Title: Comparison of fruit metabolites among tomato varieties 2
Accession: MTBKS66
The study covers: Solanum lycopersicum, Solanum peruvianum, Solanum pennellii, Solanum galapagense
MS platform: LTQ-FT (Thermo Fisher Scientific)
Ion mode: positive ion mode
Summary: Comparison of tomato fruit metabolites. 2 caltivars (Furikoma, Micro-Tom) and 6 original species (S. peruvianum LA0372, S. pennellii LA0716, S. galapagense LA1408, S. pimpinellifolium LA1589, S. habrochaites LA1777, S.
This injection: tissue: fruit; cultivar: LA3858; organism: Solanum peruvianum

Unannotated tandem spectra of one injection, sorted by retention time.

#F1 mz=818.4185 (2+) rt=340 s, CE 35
[666.121, 14]
[680.003, 64]
[722.683, 15]
[736.474, 64]
[744.577, 13]
[777.957, 54]
[786.558, 100]
[801.212, 12]
[1065.415, 17]
[1164.546, 45]
[1165.688, 13]
[1221.469, 14]
[1222.584, 9]
[1358.457, 9]

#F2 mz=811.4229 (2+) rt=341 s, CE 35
[666.143, 15]
[680.224, 56]
[680.996, 17]
[722.812, 14]
[736.795, 100]
[737.477, 33]
[788.298, 18]
[789.015, 12]
[793.685, 7]
[1066.449, 8]
[1164.482, 8]
[1165.513, 20]
[1166.529, 8]
[1222.551, 8]

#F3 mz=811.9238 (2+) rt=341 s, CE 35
[666.709, 10]
[679.829, 6]
[680.703, 45]
[681.440, 11]
[723.288, 11]
[728.506, 7]
[736.650, 28]
[737.557, 100]
[789.007, 24]
[794.129, 8]
[1164.478, 7]
[1165.480, 12]
[1166.483, 16]
[1223.562, 5]

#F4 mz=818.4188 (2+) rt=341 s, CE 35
[472.276, 19]
[666.029, 34]
[680.001, 83]
[736.524, 100]
[744.573, 27]
[777.821, 73]
[778.499, 19]
[786.346, 99]
[787.043, 66]
[801.106, 28]
[1065.486, 29]
[1164.488, 74]
[1165.486, 35]
[1221.523, 20]

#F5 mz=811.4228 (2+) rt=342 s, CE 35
[666.141, 12]
[680.269, 58]
[680.965, 17]
[722.831, 11]
[728.007, 6]
[736.792, 100]
[737.530, 40]
[788.514, 22]
[793.613, 12]
[1066.401, 7]
[1164.495, 9]
[1165.530, 18]
[1166.578, 6]
[1222.581, 8]

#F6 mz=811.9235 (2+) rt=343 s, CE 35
[666.142, 6]
[666.978, 11]
[680.342, 30]
[681.127, 34]
[723.578, 14]
[736.691, 32]
[737.479, 100]
[789.024, 25]
[794.146, 12]
[1066.487, 6]
[1067.461, 6]
[1165.506, 10]
[1166.482, 14]
[1223.572, 6]

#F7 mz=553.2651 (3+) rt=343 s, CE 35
[425.915, 20]
[457.095, 19]
[532.232, 15]
[533.393, 14]
[538.416, 17]
[541.835, 32]
[575.548, 36]
[621.930, 20]
[632.000, 61]
[676.651, 31]
[690.483, 100]
[701.962, 14]
[732.785, 17]
[733.575, 16]

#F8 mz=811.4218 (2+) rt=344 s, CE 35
[666.293, 12]
[679.892, 13]
[680.501, 35]
[722.830, 9]
[736.977, 100]
[788.563, 13]
[793.597, 7]
[1066.457, 5]
[1164.469, 5]
[1165.550, 13]
[1166.511, 5]
[1222.556, 5]

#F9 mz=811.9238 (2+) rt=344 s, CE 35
[666.676, 11]
[680.186, 28]
[680.948, 48]
[723.228, 17]
[736.757, 52]
[737.527, 100]
[788.817, 23]
[789.474, 7]
[794.117, 14]
[1066.451, 6]
[1164.564, 7]
[1165.535, 11]
[1166.482, 18]
[1223.516, 7]

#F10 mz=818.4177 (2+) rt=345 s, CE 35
[665.992, 16]
[680.028, 52]
[722.565, 12]
[736.522, 63]
[744.293, 12]
[777.525, 14]
[778.128, 43]
[786.570, 100]
[801.025, 17]
[994.405, 10]
[1065.418, 17]
[1164.514, 40]
[1165.526, 18]
[1221.539, 15]

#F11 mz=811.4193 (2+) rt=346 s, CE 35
[666.456, 12]
[680.282, 56]
[681.044, 11]
[722.943, 13]
[727.976, 6]
[736.799, 100]
[737.468, 37]
[788.510, 24]
[794.012, 6]
[1066.515, 6]
[1164.515, 6]
[1165.518, 22]
[1166.485, 6]
[1222.545, 8]

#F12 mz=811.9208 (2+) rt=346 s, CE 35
[666.214, 10]
[667.001, 14]
[680.551, 76]
[681.469, 13]
[723.166, 17]
[728.545, 11]
[736.649, 44]
[737.316, 100]
[737.972, 29]
[789.143, 35]
[794.145, 19]
[1165.468, 14]
[1166.453, 18]
[1223.565, 9]

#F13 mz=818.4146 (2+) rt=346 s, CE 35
[665.772, 13]
[679.991, 60]
[688.133, 11]
[722.571, 11]
[736.497, 84]
[744.567, 12]
[777.858, 47]
[778.489, 15]
[786.599, 100]
[801.086, 24]
[1065.460, 15]
[1164.502, 44]
[1165.598, 18]
[1221.454, 15]

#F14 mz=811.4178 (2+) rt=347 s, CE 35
[666.194, 9]
[680.226, 39]
[680.977, 11]
[722.966, 16]
[728.011, 4]
[736.886, 100]
[737.931, 5]
[788.296, 13]
[789.015, 7]
[793.653, 7]
[1066.479, 6]
[1164.510, 6]
[1165.474, 14]
[1222.578, 5]

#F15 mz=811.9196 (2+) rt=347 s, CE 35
[667.034, 10]
[679.920, 9]
[680.722, 42]
[681.401, 9]
[723.244, 13]
[728.648, 6]
[736.699, 25]
[737.477, 100]
[788.973, 19]
[794.175, 9]
[1164.493, 6]
[1165.498, 12]
[1166.549, 13]
[1223.573, 6]

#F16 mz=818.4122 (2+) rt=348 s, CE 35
[666.048, 18]
[679.807, 37]
[680.505, 29]
[736.469, 63]
[744.528, 11]
[777.786, 29]
[778.614, 23]
[786.636, 100]
[787.555, 13]
[994.446, 11]
[1065.434, 18]
[1164.481, 38]
[1165.521, 21]
[1221.491, 11]

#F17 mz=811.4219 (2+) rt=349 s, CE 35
[666.221, 13]
[680.240, 54]
[681.009, 18]
[722.777, 11]
[723.508, 7]
[736.802, 100]
[737.472, 37]
[788.533, 25]
[793.724, 10]
[802.113, 6]
[1066.481, 10]
[1164.420, 9]
[1165.452, 20]
[1222.500, 9]

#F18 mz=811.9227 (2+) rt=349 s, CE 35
[666.967, 12]
[680.352, 36]
[681.019, 33]
[723.261, 18]
[736.892, 62]
[737.584, 100]
[789.085, 20]
[794.297, 10]
[802.701, 7]
[1067.518, 7]
[1165.568, 14]
[1166.550, 20]
[1222.584, 6]
[1223.615, 7]

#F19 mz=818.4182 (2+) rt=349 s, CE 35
[666.152, 15]
[679.838, 32]
[680.527, 21]
[722.650, 13]
[736.567, 61]
[744.544, 13]
[778.043, 37]
[786.611, 100]
[787.486, 14]
[801.162, 13]
[1065.526, 16]
[1164.546, 29]
[1165.559, 15]
[1221.458, 13]

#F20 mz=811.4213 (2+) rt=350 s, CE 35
[666.254, 14]
[680.364, 64]
[681.508, 5]
[722.949, 20]
[736.783, 100]
[737.464, 29]
[788.545, 20]
[793.223, 4]
[793.938, 8]
[1066.471, 9]
[1164.486, 7]
[1165.478, 20]
[1166.530, 6]
[1222.505, 9]

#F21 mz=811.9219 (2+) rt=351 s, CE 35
[666.647, 18]
[680.185, 25]
[680.961, 58]
[722.556, 6]
[723.478, 17]
[736.858, 71]
[737.549, 100]
[789.000, 34]
[794.172, 21]
[1067.446, 6]
[1164.552, 7]
[1165.515, 15]
[1166.446, 18]
[1223.581, 8]

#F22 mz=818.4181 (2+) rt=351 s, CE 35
[680.003, 73]
[688.070, 14]
[736.267, 40]
[736.882, 26]
[744.312, 20]
[777.812, 52]
[778.483, 17]
[786.515, 100]
[801.027, 14]
[994.422, 14]
[1065.502, 23]
[1164.519, 45]
[1165.629, 17]
[1221.606, 19]

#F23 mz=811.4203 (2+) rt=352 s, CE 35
[666.240, 9]
[679.824, 8]
[680.479, 37]
[723.014, 11]
[728.059, 5]
[736.892, 100]
[788.323, 12]
[788.960, 6]
[793.720, 7]
[1066.414, 6]
[1164.468, 7]
[1165.505, 13]
[1222.546, 6]

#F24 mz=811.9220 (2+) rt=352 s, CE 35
[666.695, 12]
[680.204, 23]
[680.929, 49]
[722.751, 6]
[723.518, 12]
[736.627, 29]
[737.454, 100]
[789.048, 22]
[794.124, 15]
[1066.563, 6]
[1067.514, 5]
[1165.565, 14]
[1166.529, 14]
[1223.520, 8]

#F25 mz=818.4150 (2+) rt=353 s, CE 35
[666.067, 13]
[680.034, 44]
[687.976, 9]
[722.599, 12]
[736.566, 54]
[744.572, 11]
[778.051, 46]
[786.708, 100]
[801.059, 13]
[1065.385, 14]
[1164.490, 30]
[1165.567, 18]
[1221.482, 10]
[1222.507, 7]

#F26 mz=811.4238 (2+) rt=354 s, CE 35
[666.482, 12]
[680.217, 45]
[681.012, 12]
[722.814, 11]
[728.505, 5]
[736.787, 100]
[737.475, 35]
[788.533, 27]
[793.508, 8]
[1066.464, 6]
[1164.449, 6]
[1165.530, 16]
[1166.467, 5]
[1222.388, 11]

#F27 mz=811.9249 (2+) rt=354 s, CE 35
[666.632, 19]
[680.133, 23]
[680.923, 68]
[723.484, 18]
[728.515, 11]
[736.926, 66]
[737.554, 100]
[788.937, 31]
[794.197, 18]
[1066.434, 7]
[1164.544, 8]
[1165.549, 14]
[1166.477, 17]
[1223.626, 8]

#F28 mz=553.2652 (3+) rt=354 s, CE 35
[425.956, 20]
[451.411, 26]
[457.116, 19]
[532.033, 20]
[533.531, 23]
[541.756, 41]
[575.420, 48]
[621.849, 21]
[631.839, 36]
[632.544, 21]
[676.266, 20]
[690.542, 100]
[702.170, 18]
[747.119, 21]

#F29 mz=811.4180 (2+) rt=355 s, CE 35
[666.285, 13]
[680.350, 64]
[723.156, 11]
[728.070, 6]
[736.741, 100]
[737.440, 25]
[788.505, 26]
[793.315, 5]
[794.023, 10]
[1066.492, 7]
[1164.454, 10]
[1165.542, 18]
[1166.517, 6]
[1222.536, 7]

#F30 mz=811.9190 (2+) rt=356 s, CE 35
[666.727, 15]
[680.186, 26]
[680.925, 64]
[723.570, 16]
[728.639, 8]
[736.647, 39]
[737.338, 100]
[737.939, 34]
[789.062, 30]
[794.549, 9]
[1164.500, 8]
[1165.559, 15]
[1166.490, 20]
[1223.535, 8]

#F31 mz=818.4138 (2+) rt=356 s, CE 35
[665.785, 14]
[679.768, 33]
[680.486, 18]
[722.484, 12]
[736.276, 43]
[736.944, 26]
[744.477, 18]
[777.842, 41]
[778.579, 15]
[786.605, 100]
[1065.426, 13]
[1164.560, 41]
[1165.662, 16]
[1221.478, 13]

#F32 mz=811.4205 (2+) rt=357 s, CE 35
[666.569, 8]
[679.903, 10]
[680.518, 45]
[722.809, 10]
[736.942, 100]
[737.878, 7]
[788.470, 19]
[793.445, 8]
[802.205, 4]
[1065.551, 4]
[1066.564, 6]
[1164.405, 5]
[1165.436, 13]
[1222.597, 7]

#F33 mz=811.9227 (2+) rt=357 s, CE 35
[667.054, 18]
[680.578, 83]
[681.395, 15]
[723.233, 18]
[736.801, 55]
[737.494, 100]
[789.030, 40]
[793.879, 11]
[794.525, 10]
[1066.531, 9]
[1067.535, 8]
[1165.682, 19]
[1166.571, 10]
[1223.573, 12]

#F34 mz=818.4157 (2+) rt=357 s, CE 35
[666.120, 16]
[679.986, 52]
[736.451, 76]
[744.184, 11]
[744.953, 8]
[777.825, 29]
[778.459, 14]
[786.581, 100]
[800.735, 12]
[1065.485, 14]
[1164.500, 36]
[1165.514, 18]
[1221.427, 12]
[1222.584, 10]

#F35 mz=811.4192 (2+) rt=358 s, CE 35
[666.246, 11]
[680.267, 37]
[681.049, 9]
[722.822, 10]
[728.091, 6]
[736.940, 100]
[737.881, 4]
[788.551, 19]
[793.651, 7]
[1066.435, 7]
[1164.621, 7]
[1165.561, 14]
[1166.489, 6]
[1222.565, 7]

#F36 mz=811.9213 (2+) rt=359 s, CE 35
[666.773, 23]
[680.196, 23]
[680.944, 55]
[723.315, 12]
[736.786, 52]
[737.500, 100]
[788.740, 19]
[789.571, 6]
[794.165, 15]
[1066.544, 7]
[1067.430, 7]
[1165.598, 12]
[1166.577, 13]
[1223.560, 7]

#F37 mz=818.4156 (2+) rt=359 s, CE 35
[666.005, 15]
[679.785, 30]
[680.475, 26]
[722.592, 15]
[736.516, 68]
[777.806, 29]
[778.558, 24]
[786.641, 100]
[787.517, 14]
[801.080, 11]
[1065.444, 16]
[1164.466, 33]
[1165.492, 21]
[1221.629, 12]

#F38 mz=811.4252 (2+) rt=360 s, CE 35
[666.379, 11]
[680.400, 48]
[722.988, 10]
[728.620, 4]
[736.956, 100]
[788.341, 11]
[789.013, 7]
[793.625, 7]
[1066.453, 6]
[1164.609, 8]
[1165.531, 15]
[1222.583, 7]

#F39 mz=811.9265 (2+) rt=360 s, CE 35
[308.182, 5]
[666.732, 15]
[680.168, 25]
[680.967, 53]
[723.384, 20]
[736.838, 53]
[737.522, 100]
[788.982, 27]
[794.096, 12]
[1066.474, 5]
[1164.761, 11]
[1165.607, 15]
[1166.548, 16]
[1223.566, 7]

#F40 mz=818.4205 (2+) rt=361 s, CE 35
[472.215, 11]
[665.997, 18]
[680.025, 49]
[722.537, 11]
[736.298, 45]
[736.911, 23]
[744.513, 17]
[778.174, 39]
[786.562, 100]
[801.094, 19]
[1065.510, 17]
[1164.578, 38]
[1165.616, 16]
[1221.421, 19]

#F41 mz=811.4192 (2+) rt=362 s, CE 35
[666.227, 15]
[680.241, 61]
[681.085, 22]
[722.780, 12]
[736.736, 100]
[737.487, 33]
[788.532, 28]
[789.465, 6]
[793.321, 7]
[794.022, 10]
[1066.566, 9]
[1164.616, 11]
[1165.577, 20]
[1222.540, 7]

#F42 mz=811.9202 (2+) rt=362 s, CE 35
[666.625, 14]
[680.133, 17]
[680.942, 44]
[722.855, 7]
[723.586, 6]
[728.432, 8]
[736.644, 32]
[737.466, 100]
[788.983, 26]
[794.174, 14]
[1067.489, 5]
[1165.729, 10]
[1166.585, 13]
[1223.521, 6]

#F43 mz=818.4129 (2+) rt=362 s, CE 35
[472.246, 9]
[665.817, 11]
[680.014, 62]
[722.597, 19]
[736.554, 79]
[744.227, 11]
[777.934, 54]
[786.571, 100]
[801.104, 17]
[994.423, 9]
[1065.451, 17]
[1164.453, 43]
[1165.563, 17]
[1221.421, 15]

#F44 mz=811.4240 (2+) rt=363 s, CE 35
[666.232, 13]
[680.233, 50]
[680.993, 16]
[723.039, 17]
[736.739, 100]
[737.473, 30]
[788.371, 16]
[789.013, 11]
[794.105, 7]
[1066.507, 6]
[1164.555, 9]
[1165.505, 20]
[1166.577, 5]
[1222.543, 8]

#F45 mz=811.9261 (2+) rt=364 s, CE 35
[666.216, 8]
[666.961, 7]
[680.152, 22]
[680.932, 40]
[722.593, 6]
[723.482, 11]
[736.735, 32]
[737.507, 100]
[788.987, 28]
[794.180, 10]
[1067.460, 6]
[1165.609, 10]
[1166.552, 12]
[1223.471, 8]

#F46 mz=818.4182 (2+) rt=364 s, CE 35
[665.987, 17]
[680.057, 54]
[722.622, 17]
[736.502, 69]
[744.582, 14]
[777.982, 56]
[786.596, 100]
[800.811, 11]
[994.389, 9]
[1065.402, 17]
[1164.504, 38]
[1165.532, 15]
[1221.423, 13]
[1358.555, 8]

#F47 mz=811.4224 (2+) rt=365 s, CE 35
[666.503, 13]
[680.259, 48]
[680.978, 21]
[722.952, 15]
[736.779, 100]
[737.455, 35]
[788.523, 25]
[793.253, 6]
[793.955, 7]
[1066.421, 10]
[1164.510, 8]
[1165.506, 23]
[1166.696, 7]
[1222.564, 9]

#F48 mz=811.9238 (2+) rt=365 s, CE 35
[666.907, 8]
[679.956, 10]
[680.700, 48]
[681.518, 11]
[723.409, 15]
[737.193, 100]
[738.114, 20]
[789.009, 18]
[794.470, 8]
[1066.542, 6]
[1067.588, 5]
[1165.486, 10]
[1166.574, 13]
[1223.486, 5]

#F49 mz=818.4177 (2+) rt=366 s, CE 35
[665.849, 12]
[680.019, 51]
[688.159, 8]
[722.534, 11]
[736.511, 70]
[744.602, 18]
[778.090, 52]
[786.591, 100]
[801.016, 22]
[994.587, 12]
[1065.405, 20]
[1164.577, 55]
[1165.606, 18]
[1221.421, 14]

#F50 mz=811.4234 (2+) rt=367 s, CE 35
[666.610, 12]
[680.239, 41]
[680.993, 12]
[723.090, 13]
[728.517, 5]
[736.806, 100]
[737.521, 22]
[788.550, 17]
[794.021, 9]
[802.155, 4]
[1066.471, 6]
[1164.591, 9]
[1165.545, 17]
[1222.559, 7]

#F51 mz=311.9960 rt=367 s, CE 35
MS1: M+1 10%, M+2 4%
[177.086, 8]
[203.943, 16]
[205.940, 8]
[210.091, 5]
[211.154, 5]
[246.010, 53]
[247.136, 9]
[248.061, 25]
[270.015, 50]
[283.960, 100]

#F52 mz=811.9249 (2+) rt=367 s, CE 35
[666.640, 18]
[680.286, 32]
[681.014, 41]
[723.489, 14]
[736.681, 33]
[737.356, 100]
[738.021, 19]
[788.909, 24]
[794.109, 12]
[1067.471, 7]
[1165.500, 9]
[1166.466, 18]
[1222.527, 6]
[1223.552, 8]

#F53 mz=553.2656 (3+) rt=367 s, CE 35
[425.948, 34]
[451.425, 25]
[533.415, 43]
[538.409, 25]
[541.885, 63]
[547.383, 25]
[575.498, 60]
[631.821, 50]
[632.567, 26]
[676.430, 47]
[690.250, 100]
[691.021, 92]
[702.054, 26]
[747.120, 34]

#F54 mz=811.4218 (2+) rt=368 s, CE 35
[666.227, 7]
[679.924, 9]
[680.534, 34]
[722.990, 14]
[728.048, 5]
[736.972, 100]
[788.561, 20]
[793.744, 10]
[802.049, 4]
[1164.578, 8]
[1165.556, 12]
[1166.472, 5]
[1222.608, 8]

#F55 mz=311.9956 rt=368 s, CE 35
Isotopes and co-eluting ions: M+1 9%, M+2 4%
[177.128, 6]
[204.018, 20]
[206.045, 9]
[210.107, 4]
[211.185, 4]
[246.024, 56]
[247.061, 10]
[248.038, 27]
[269.940, 50]
[283.947, 100]

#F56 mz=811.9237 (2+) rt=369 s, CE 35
[666.056, 7]
[666.761, 9]
[680.144, 23]
[680.924, 38]
[723.192, 15]
[728.620, 5]
[737.132, 100]
[738.095, 20]
[788.938, 27]
[794.123, 11]
[1067.417, 5]
[1165.556, 9]
[1166.522, 14]
[1223.501, 8]

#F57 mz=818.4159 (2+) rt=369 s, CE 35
[679.759, 27]
[680.543, 27]
[736.246, 45]
[737.052, 36]
[777.791, 30]
[778.629, 23]
[786.656, 100]
[800.987, 16]
[994.427, 15]
[1065.467, 18]
[1164.424, 41]
[1165.507, 21]
[1221.494, 12]
[1222.647, 11]

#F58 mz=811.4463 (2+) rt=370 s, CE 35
[666.223, 10]
[679.807, 10]
[680.546, 49]
[722.929, 15]
[728.126, 6]
[736.370, 26]
[737.034, 100]
[788.301, 17]
[789.014, 6]
[794.000, 9]
[1066.521, 7]
[1164.578, 8]
[1165.534, 17]
[1222.520, 8]

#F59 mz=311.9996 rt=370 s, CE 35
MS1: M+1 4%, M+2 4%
[177.115, 10]
[179.123, 7]
[204.100, 16]
[205.974, 9]
[210.156, 10]
[211.135, 7]
[246.075, 67]
[247.135, 7]
[248.029, 42]
[249.177, 5]
[270.009, 38]
[284.037, 100]

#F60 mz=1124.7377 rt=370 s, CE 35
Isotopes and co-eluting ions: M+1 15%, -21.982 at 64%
[735.749, 5]
[899.673, 7]
[995.408, 9]
[1038.416, 7]
[1066.555, 100]
[1106.585, 31]
[1107.593, 4]

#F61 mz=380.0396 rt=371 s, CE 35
[311.906, 100]

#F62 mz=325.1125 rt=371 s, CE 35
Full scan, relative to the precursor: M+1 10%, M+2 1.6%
[127.073, 8]
[145.081, 10]
[162.915, 15]
[247.136, 5]
[253.174, 11]
[258.876, 16]
[271.025, 30]
[288.238, 21]
[288.925, 100]
[307.011, 8]

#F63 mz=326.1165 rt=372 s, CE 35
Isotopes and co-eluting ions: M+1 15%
[127.999, 4]
[146.143, 4]
[163.043, 11]
[164.082, 10]
[224.202, 5]
[253.845, 20]
[258.978, 5]
[259.980, 17]
[271.997, 36]
[282.027, 15]
[290.103, 100]
[308.141, 10]

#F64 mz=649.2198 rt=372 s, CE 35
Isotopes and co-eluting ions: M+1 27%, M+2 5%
[223.081, 5]
[253.151, 5]
[271.061, 11]
[288.858, 20]
[325.024, 100]
[486.750, 12]

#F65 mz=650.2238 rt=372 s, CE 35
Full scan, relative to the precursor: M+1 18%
[259.187, 20]
[306.986, 39]
[325.214, 100]
[326.183, 27]
[428.981, 13]
[439.060, 27]
[487.916, 46]
[489.342, 19]
[608.132, 15]

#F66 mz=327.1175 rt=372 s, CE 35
[127.131, 5]
[163.062, 7]
[164.939, 9]
[250.952, 5]
[255.110, 8]
[258.929, 4]
[261.021, 9]
[271.112, 13]
[273.145, 27]
[284.108, 7]
[288.821, 17]
[289.865, 8]
[290.852, 100]
[309.189, 6]

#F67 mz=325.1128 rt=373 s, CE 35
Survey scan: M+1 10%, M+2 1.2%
[127.104, 7]
[144.994, 10]
[162.887, 14]
[252.971, 10]
[258.958, 13]
[271.102, 28]
[288.162, 13]
[288.871, 100]
[307.026, 7]

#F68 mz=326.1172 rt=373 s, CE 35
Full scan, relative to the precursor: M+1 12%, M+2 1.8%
[127.068, 10]
[128.140, 11]
[146.116, 6]
[163.144, 8]
[164.116, 8]
[217.789, 6]
[230.145, 5]
[254.118, 13]
[259.852, 17]
[272.127, 26]
[282.102, 19]
[290.065, 100]
[308.072, 7]

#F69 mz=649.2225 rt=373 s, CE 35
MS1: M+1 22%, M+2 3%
[223.072, 6]
[253.215, 6]
[289.084, 21]
[324.915, 100]

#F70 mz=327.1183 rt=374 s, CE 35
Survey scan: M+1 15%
[129.105, 7]
[145.059, 11]
[165.110, 7]
[224.931, 7]
[255.102, 14]
[260.840, 18]
[271.086, 8]
[273.153, 33]
[283.180, 7]
[284.098, 12]
[288.890, 22]
[290.328, 34]
[290.977, 100]
[309.163, 7]

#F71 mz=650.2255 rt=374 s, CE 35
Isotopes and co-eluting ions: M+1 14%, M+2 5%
[253.162, 58]
[271.909, 16]
[288.827, 14]
[289.947, 32]
[319.063, 34]
[324.849, 75]
[325.993, 73]
[329.284, 13]
[470.099, 40]
[480.776, 9]
[488.021, 71]
[489.095, 100]
[551.957, 28]
[604.238, 47]

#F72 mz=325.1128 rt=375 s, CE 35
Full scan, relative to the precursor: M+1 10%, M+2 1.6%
[127.046, 7]
[144.977, 9]
[162.999, 16]
[253.063, 11]
[258.939, 13]
[271.092, 30]
[288.260, 21]
[288.899, 100]
[306.987, 8]

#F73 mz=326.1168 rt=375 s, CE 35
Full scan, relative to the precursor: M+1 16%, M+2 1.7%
[127.126, 5]
[128.164, 5]
[145.103, 4]
[146.110, 8]
[163.026, 7]
[248.280, 4]
[254.021, 13]
[259.311, 10]
[260.055, 13]
[272.173, 25]
[282.056, 23]
[289.130, 9]
[289.973, 100]
[308.027, 12]

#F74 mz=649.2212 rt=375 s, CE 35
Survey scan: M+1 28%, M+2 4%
[289.144, 4]
[306.692, 12]
[324.905, 100]
[486.838, 15]
[603.328, 9]

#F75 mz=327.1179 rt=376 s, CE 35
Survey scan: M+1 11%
[144.988, 7]
[163.091, 6]
[165.040, 7]
[251.044, 9]
[255.166, 8]
[260.903, 13]
[270.203, 8]
[270.981, 9]
[273.029, 26]
[284.096, 10]
[288.982, 14]
[290.237, 21]
[290.904, 100]
[309.100, 8]

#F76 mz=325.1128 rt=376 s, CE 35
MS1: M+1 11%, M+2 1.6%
[127.069, 8]
[144.988, 10]
[162.944, 12]
[253.162, 9]
[258.998, 12]
[271.014, 27]
[288.197, 8]
[288.842, 100]
[307.195, 6]

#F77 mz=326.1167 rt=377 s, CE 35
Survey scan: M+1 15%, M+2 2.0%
[128.137, 6]
[145.089, 5]
[162.956, 7]
[164.020, 7]
[223.963, 5]
[253.961, 13]
[259.865, 12]
[272.084, 33]
[282.089, 13]
[289.314, 17]
[289.932, 100]
[307.958, 5]

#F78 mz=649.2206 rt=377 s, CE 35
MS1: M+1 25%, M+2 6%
[195.234, 9]
[223.009, 7]
[259.028, 5]
[289.032, 36]
[306.999, 4]
[325.053, 100]
[392.178, 5]
[631.245, 10]

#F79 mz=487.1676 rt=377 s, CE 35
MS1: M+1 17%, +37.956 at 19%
[163.149, 5]
[223.012, 8]
[247.981, 4]
[288.712, 18]
[324.930, 100]
[357.149, 8]
[389.345, 4]
[396.768, 19]
[407.100, 8]
[423.465, 6]
[431.113, 8]

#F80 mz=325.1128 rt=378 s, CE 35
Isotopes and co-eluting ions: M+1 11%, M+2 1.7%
[127.113, 7]
[145.062, 9]
[162.924, 15]
[223.066, 5]
[247.073, 4]
[252.950, 11]
[258.922, 13]
[271.004, 31]
[288.139, 14]
[288.881, 100]
[307.074, 7]

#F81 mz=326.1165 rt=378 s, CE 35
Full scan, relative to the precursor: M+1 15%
[127.093, 5]
[145.099, 12]
[146.056, 5]
[162.938, 4]
[163.934, 7]
[223.972, 5]
[254.203, 10]
[259.284, 8]
[259.999, 17]
[272.076, 32]
[282.000, 22]
[289.217, 14]
[289.843, 100]
[308.063, 10]

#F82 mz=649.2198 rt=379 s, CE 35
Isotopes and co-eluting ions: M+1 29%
[270.974, 25]
[289.343, 9]
[306.836, 9]
[324.983, 100]
[437.314, 51]
[468.987, 15]
[487.142, 86]
[618.378, 24]

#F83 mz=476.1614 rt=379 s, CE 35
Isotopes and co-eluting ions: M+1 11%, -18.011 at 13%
[134.141, 18]
[162.913, 6]
[271.265, 8]
[288.949, 13]
[296.100, 22]
[314.022, 17]
[324.910, 38]
[439.941, 4]
[458.029, 100]

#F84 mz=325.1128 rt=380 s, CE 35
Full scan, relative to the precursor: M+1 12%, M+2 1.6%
[127.079, 8]
[145.026, 11]
[162.992, 17]
[247.097, 5]
[253.030, 12]
[258.862, 14]
[268.170, 4]
[271.041, 32]
[288.310, 28]
[288.960, 100]
[307.041, 9]

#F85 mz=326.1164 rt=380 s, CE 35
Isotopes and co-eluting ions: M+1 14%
[127.110, 6]
[128.159, 7]
[145.073, 5]
[146.082, 5]
[163.021, 8]
[164.026, 8]
[224.160, 6]
[254.234, 15]
[260.204, 9]
[269.265, 9]
[270.253, 10]
[272.158, 14]
[282.122, 13]
[289.801, 100]

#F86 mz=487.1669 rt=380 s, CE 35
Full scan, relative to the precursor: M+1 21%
[199.131, 7]
[210.997, 5]
[253.024, 4]
[258.917, 7]
[288.975, 24]
[306.927, 9]
[324.988, 100]
[396.955, 5]
[431.166, 4]
[445.862, 8]
[469.108, 31]

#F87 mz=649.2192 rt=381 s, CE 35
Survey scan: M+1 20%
[190.049, 28]
[279.136, 14]
[307.003, 72]
[324.858, 100]
[413.463, 49]
[571.306, 11]
[593.812, 48]
[603.384, 14]
[630.901, 33]

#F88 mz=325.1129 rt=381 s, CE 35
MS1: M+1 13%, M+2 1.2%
[127.036, 7]
[145.007, 9]
[162.997, 15]
[253.030, 10]
[258.955, 13]
[268.288, 6]
[271.016, 27]
[288.823, 100]
[307.128, 7]

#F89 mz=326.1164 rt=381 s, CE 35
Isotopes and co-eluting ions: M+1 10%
[128.149, 8]
[146.046, 4]
[162.848, 6]
[163.959, 6]
[253.922, 8]
[269.120, 10]
[270.246, 12]
[272.006, 26]
[282.177, 11]
[289.838, 100]
[308.101, 7]

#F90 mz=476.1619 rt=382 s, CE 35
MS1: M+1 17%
[134.143, 23]
[258.775, 5]
[271.123, 4]
[288.839, 19]
[295.296, 9]
[295.965, 31]
[313.758, 53]
[324.904, 46]
[439.680, 4]
[457.999, 100]

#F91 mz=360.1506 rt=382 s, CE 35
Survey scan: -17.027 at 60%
[127.027, 4]
[145.053, 4]
[162.868, 6]
[180.121, 6]
[198.051, 4]
[258.776, 5]
[288.909, 17]
[324.371, 21]
[325.032, 100]
[342.041, 16]
[342.864, 17]
